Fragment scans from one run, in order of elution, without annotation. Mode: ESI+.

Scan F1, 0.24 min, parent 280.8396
**very strong (50-100%)** 142.124
**medium (5-20%)** 256.948 255.954 254.953 237.943 236.944 182.082 180.902 154.941 144.103 143.126 141.067 140.927 136.931

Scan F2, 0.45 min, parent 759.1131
**very strong (50-100%)** 622.029
**strong (20-50%)** 138.092 121.065
**medium (5-20%)** 623.036
**weak (0-5%)** 624.035 621.889 540.009 139.096 137.046

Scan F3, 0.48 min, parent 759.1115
**very strong (50-100%)** 622.028
**strong (20-50%)** 138.093
**medium (5-20%)** 623.033 540.007 121.066

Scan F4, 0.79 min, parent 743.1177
**very strong (50-100%)** 622.029
**medium (5-20%)** 623.035 540.000 122.097 105.071
**weak (0-5%)** 624.031

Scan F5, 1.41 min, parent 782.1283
**very strong (50-100%)** 144.082
**medium (5-20%)** 622.028 161.106 145.086
**weak (0-5%)** 623.038 592.580

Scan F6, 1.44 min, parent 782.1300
**very strong (50-100%)** 144.081
**medium (5-20%)** 622.027 161.107 145.085
**weak (0-5%)** 623.030 143.075

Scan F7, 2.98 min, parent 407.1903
**very strong (50-100%)** 407.192
**strong (20-50%)** 349.184
**medium (5-20%)** 350.190 309.062 263.075 247.094 227.078 222.067 145.066 135.052 120.082

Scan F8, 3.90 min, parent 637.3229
**very strong (50-100%)** 344.173
**strong (20-50%)** 637.324 343.166
**medium (5-20%)** 512.242 470.266 469.257 345.177
**weak (0-5%)** 513.240 468.243 333.062 329.150 325.168 305.150 287.139

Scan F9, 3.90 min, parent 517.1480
**very strong (50-100%)** 517.147
**medium (5-20%)** 515.307 474.161 473.152 389.208 359.107 356.143 342.135 333.066 307.146 251.129 163.038 161.095 123.039

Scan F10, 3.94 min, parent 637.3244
**very strong (50-100%)** 637.319 344.174
**strong (20-50%)** 512.240 469.255 468.210 345.176 343.170 333.063 305.152 287.139
**medium (5-20%)** 470.264 325.199 325.163 303.137

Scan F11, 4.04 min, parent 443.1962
**very strong (50-100%)** 277.097 259.087 241.076
**medium (5-20%)** 443.193 302.195 295.109 278.101 260.090 242.079 223.065
**weak (0-5%)** 261.090 203.058 167.037 123.043

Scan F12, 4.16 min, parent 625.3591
**very strong (50-100%)** 622.029
**strong (20-50%)** 623.032 468.251
**medium (5-20%)** 594.336 593.335 540.007 477.991 469.254 344.174
**weak (0-5%)** 558.018 393.972 345.177 343.167 301.156

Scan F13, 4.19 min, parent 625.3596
**very strong (50-100%)** 622.029
**strong (20-50%)** 623.032 593.333 468.250
**medium (5-20%)** 594.338 540.005 477.989 469.256 344.174 343.166 301.156
**weak (0-5%)** 558.018 475.991 393.972

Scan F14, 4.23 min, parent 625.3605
**very strong (50-100%)** 622.028
**strong (20-50%)** 623.031
**medium (5-20%)** 540.005
**weak (0-5%)** 593.335 558.015 541.008 477.989 475.994 468.251 455.987 393.974 351.961 344.176 331.955

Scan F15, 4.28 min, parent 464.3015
**very strong (50-100%)** 464.301
**medium (5-20%)** 248.165
**weak (0-5%)** 462.300 462.250 343.135 304.159 292.195 273.039 237.110 221.927 157.100 149.133 145.103 81.073

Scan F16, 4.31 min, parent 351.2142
**very strong (50-100%)** 349.122 333.088
**strong (20-50%)** 351.217 334.092
**medium (5-20%)** 319.071 305.092 293.136 213.068 189.088 169.102 161.061 159.119 150.093 145.104

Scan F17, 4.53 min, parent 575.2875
**very strong (50-100%)** 289.154 287.139 148.077 140.071
**strong (20-50%)** 435.216 288.145
**medium (5-20%)** 573.295 572.426 434.206 392.202 290.163 279.195 241.170 122.063

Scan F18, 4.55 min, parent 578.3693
**very strong (50-100%)** 578.369
**medium (5-20%)** 289.151 213.152 140.072
**weak (0-5%)** 576.358 561.369 532.331 349.200 331.075 288.146 287.140 195.140 148.075 141.074

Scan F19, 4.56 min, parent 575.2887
**very strong (50-100%)** 572.429 536.405
**strong (20-50%)** 573.311 537.404 293.213 288.139 287.141 255.186 195.139 140.072
**medium (5-20%)** 556.299 555.298 256.189 241.173

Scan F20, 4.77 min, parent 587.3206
**very strong (50-100%)** 255.186
**strong (20-50%)** 555.296 256.190 243.186
**medium (5-20%)** 587.316 556.297 448.192 421.235 389.248 313.121 305.131 240.159
**weak (0-5%)** 508.418 239.158

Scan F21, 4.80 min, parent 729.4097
**very strong (50-100%)** 499.259 305.129
**strong (20-50%)** 500.260
**medium (5-20%)** 501.260 323.140 306.133 287.118 269.108
**weak (0-5%)** 517.269 503.262 307.132 288.121 270.107 253.136

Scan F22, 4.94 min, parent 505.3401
**very strong (50-100%)** 505.334
**medium (5-20%)** 503.337 133.104
**weak (0-5%)** 503.301 469.327 255.006 199.153 191.147 171.121 165.092 147.113 145.100 135.119 123.042

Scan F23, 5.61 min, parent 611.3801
**very strong (50-100%)** 365.243 190.160
**strong (20-50%)** 366.244 243.135 219.151
**medium (5-20%)** 609.340 395.235 295.147 248.164 237.110 213.131 197.128 191.164 120.081

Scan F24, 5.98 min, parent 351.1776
**very strong (50-100%)** 349.198
**medium (5-20%)** 293.172 293.137 291.135 235.096 193.082 160.092 123.085 119.086 109.110

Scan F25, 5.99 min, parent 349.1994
**very strong (50-100%)** 349.198
**medium (5-20%)** 293.136 235.092
**weak (0-5%)** 347.221 157.019 151.113 121.069

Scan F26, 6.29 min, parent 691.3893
**very strong (50-100%)** 691.390
**medium (5-20%)** 620.332 619.336 506.246
**weak (0-5%)** 689.382 663.383 621.350 578.305 534.312 462.261 435.252 335.196 329.204 123.043

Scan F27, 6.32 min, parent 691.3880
**very strong (50-100%)** 691.389
**medium (5-20%)** 619.332
**weak (0-5%)** 620.334 507.261 506.236 462.238 407.184 387.203 369.192 351.174 311.144 237.107 222.106

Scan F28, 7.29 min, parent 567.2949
**very strong (50-100%)** 567.298
**medium (5-20%)** 565.242 523.275
**weak (0-5%)** 538.266 525.290 508.293 479.242 365.196 295.142 267.121 265.110 237.109 195.098 123.042

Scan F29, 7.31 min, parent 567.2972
**very strong (50-100%)** 567.298
**strong (20-50%)** 565.246
**medium (5-20%)** 565.357 508.274 479.248 193.084 123.044 97.066
**weak (0-5%)** 549.255 523.268 477.219 249.110 211.092 181.083

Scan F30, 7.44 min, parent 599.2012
**very strong (50-100%)** 599.199 573.207 571.207
**strong (20-50%)** 574.203 572.207 572.159 570.167 499.183
**medium (5-20%)** 575.202 502.184 501.182 484.165 472.144 470.144

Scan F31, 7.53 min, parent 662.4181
**very strong (50-100%)** 662.420
**strong (20-50%)** 589.360
**medium (5-20%)** 590.361 548.329 534.314 476.275 462.261
**weak (0-5%)** 477.277 435.247 377.204 349.214 335.198 277.156 222.115

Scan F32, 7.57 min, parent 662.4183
**very strong (50-100%)** 662.419 589.359
**medium (5-20%)** 590.361 548.333 534.317 476.275 462.260 222.111
**weak (0-5%)** 591.363 477.278 377.206 349.212 335.195 277.155

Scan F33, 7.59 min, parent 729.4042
**very strong (50-100%)** 661.417
**strong (20-50%)** 683.399 662.419 488.272 389.205
**medium (5-20%)** 684.401 663.427 627.330 612.340 611.341 589.356 520.337 489.280 390.209

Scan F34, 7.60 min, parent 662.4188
**very strong (50-100%)** 662.419 589.359
**strong (20-50%)** 476.275
**medium (5-20%)** 590.364 548.332 534.316 477.279 462.259 335.195 222.113
**weak (0-5%)** 435.248 377.206 349.210 277.154

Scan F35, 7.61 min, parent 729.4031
**very strong (50-100%)** 661.417
**strong (20-50%)** 683.393 662.420 488.271 389.205
**medium (5-20%)** 684.397 663.420 627.335 611.342 589.359 520.333 489.267 311.146 123.042

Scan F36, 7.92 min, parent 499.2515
**very strong (50-100%)** 123.041
**strong (20-50%)** 497.359 497.271 369.192 295.158 267.119 251.126 237.110 235.138 193.089 181.084 179.073 163.074 90.978

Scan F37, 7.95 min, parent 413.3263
**very strong (50-100%)** 413.324
**medium (5-20%)** 411.199 239.088 237.116 223.095 209.077 207.138 195.098 177.126 147.119 137.060 123.045 121.101 95.086

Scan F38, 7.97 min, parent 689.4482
**very strong (50-100%)** 689.448
**medium (5-20%)** 687.349 603.378 490.288 237.110
**weak (0-5%)** 604.377 562.344 295.146 277.151 209.078 197.079 181.086 137.058 123.044

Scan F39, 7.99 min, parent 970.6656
**very strong (50-100%)** 970.666
**weak (0-5%)** 277.145 221.112

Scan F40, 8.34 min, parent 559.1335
**very strong (50-100%)** 559.132
**medium (5-20%)** 557.252 309.164 295.150 283.116 239.131 237.111 235.131 211.097 197.079 195.102 181.086 179.070 123.044

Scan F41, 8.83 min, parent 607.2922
**very strong (50-100%)** 607.293
**medium (5-20%)** 548.276 547.270 323.144 237.112 123.042
**weak (0-5%)** 579.304 460.224 325.169 295.150 251.128 223.097 211.090 181.083

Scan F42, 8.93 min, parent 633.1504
**very strong (50-100%)** 633.151
**medium (5-20%)** 631.457 353.196 329.160 323.151 311.144 295.150 293.137 251.126 237.110 197.077 181.086 137.059 123.043

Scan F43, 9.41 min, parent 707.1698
**very strong (50-100%)** 707.168
**medium (5-20%)** 295.152 237.108 197.077 137.060 123.042
**weak (0-5%)** 705.385 425.261 367.177 359.167 357.150 323.150 285.134 235.133

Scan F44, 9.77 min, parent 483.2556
**very strong (50-100%)** 237.110
**strong (20-50%)** 483.254 481.275 295.152 251.125 235.130 195.100 181.084 179.068 123.042
**medium (5-20%)** 481.240 351.180 283.115 121.062

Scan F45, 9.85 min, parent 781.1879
**very strong (50-100%)** 781.190
**medium (5-20%)** 425.217 351.180 323.148 311.144 295.150 267.124 255.123 237.112 195.101 193.085 181.088 137.057 123.043

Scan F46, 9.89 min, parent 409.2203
**very strong (50-100%)** 237.110
**strong (20-50%)** 409.217 351.179 223.094 179.105 179.068 123.043
**medium (5-20%)** 407.204 293.135 238.114 209.081 195.099 177.087 137.059

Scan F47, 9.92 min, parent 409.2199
**very strong (50-100%)** 409.219 237.110 179.068
**strong (20-50%)** 351.182 291.157 223.095 195.100 193.085 181.084 123.043
**medium (5-20%)** 349.162 238.116 179.107 163.074

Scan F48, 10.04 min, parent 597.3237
**very strong (50-100%)** 295.152 237.111
**strong (20-50%)** 597.325 353.194 323.150 311.148 309.167 293.139 251.128 249.113 195.099 181.082 137.058 123.044

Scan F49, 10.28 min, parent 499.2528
**very strong (50-100%)** 237.111 195.100 181.084 123.043
**strong (20-50%)** 497.278 311.144 309.170 295.152 251.126 235.130 197.079 193.084 179.068 137.057

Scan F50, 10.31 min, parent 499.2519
**very strong (50-100%)** 295.151 237.111 181.085 123.044
**strong (20-50%)** 497.263 311.150 309.168 251.126 235.131 209.080 197.079 195.100 179.069 158.965

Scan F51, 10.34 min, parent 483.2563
**very strong (50-100%)** 295.152 237.111
**strong (20-50%)** 483.257 481.248 251.126 223.094 195.100 193.084 181.085 179.069 137.059 123.042
**medium (5-20%)** 309.165 209.080

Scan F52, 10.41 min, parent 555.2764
**very strong (50-100%)** 295.154 237.111 181.085 123.042
**strong (20-50%)** 553.296 311.147 309.164 253.105 251.127 209.080 195.100 193.082 179.069 177.088

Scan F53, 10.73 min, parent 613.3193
**very strong (50-100%)** 237.112 123.043
**strong (20-50%)** 613.325 325.164 323.148 311.150 295.153 223.094 209.079 197.080 195.099 181.086 158.964 137.058

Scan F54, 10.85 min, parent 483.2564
**very strong (50-100%)** 295.151 237.111 195.100 181.085 123.043
**strong (20-50%)** 483.258 353.191 351.178 293.137 251.126 235.131 223.094 179.068 137.058

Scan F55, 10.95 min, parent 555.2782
**very strong (50-100%)** 295.152 251.127 237.112 195.099 181.084 123.043
**strong (20-50%)** 553.295 311.148 235.132 226.952 197.080 193.085 158.965 137.057

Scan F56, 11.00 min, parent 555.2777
**very strong (50-100%)** 295.152 237.111 195.102 181.084 123.043
**strong (20-50%)** 553.292 311.150 309.168 251.127 209.078 197.080 193.085 179.069 158.966

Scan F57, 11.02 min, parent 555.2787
**very strong (50-100%)** 237.111 181.085 123.043
**strong (20-50%)** 553.274 351.178 311.149 295.155 293.144 251.126 209.080 197.079 195.100 179.070 137.058

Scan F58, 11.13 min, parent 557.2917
**very strong (50-100%)** 311.147 237.111 235.130 197.081 195.100 181.084 137.058 123.042
**strong (20-50%)** 555.282 295.153 251.125 226.952 179.070 158.966

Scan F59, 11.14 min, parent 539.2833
**very strong (50-100%)** 295.151 237.111 195.099 123.042
**strong (20-50%)** 539.285 537.263 309.167 293.135 282.280 251.127 235.133 209.079 181.084 179.070

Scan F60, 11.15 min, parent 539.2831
**very strong (50-100%)** 295.153 237.111 123.043
**strong (20-50%)** 539.286 537.271 293.136 251.129 235.131 223.095 195.100 193.084 181.084 179.069 177.091

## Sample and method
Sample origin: Ceratotherium simum simum
Instrument: maXis
Preparation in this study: Fecal extracts from a standard methanol extraction; C18 reversed-phase UHPLC with positive-mode LC-MS/MS on a Bruker maXis Impact.
Study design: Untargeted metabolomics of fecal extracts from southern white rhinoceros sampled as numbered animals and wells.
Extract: methanol
Material: feces
Method: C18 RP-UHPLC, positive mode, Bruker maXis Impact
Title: SD Zoo - TheWilds - Maxis
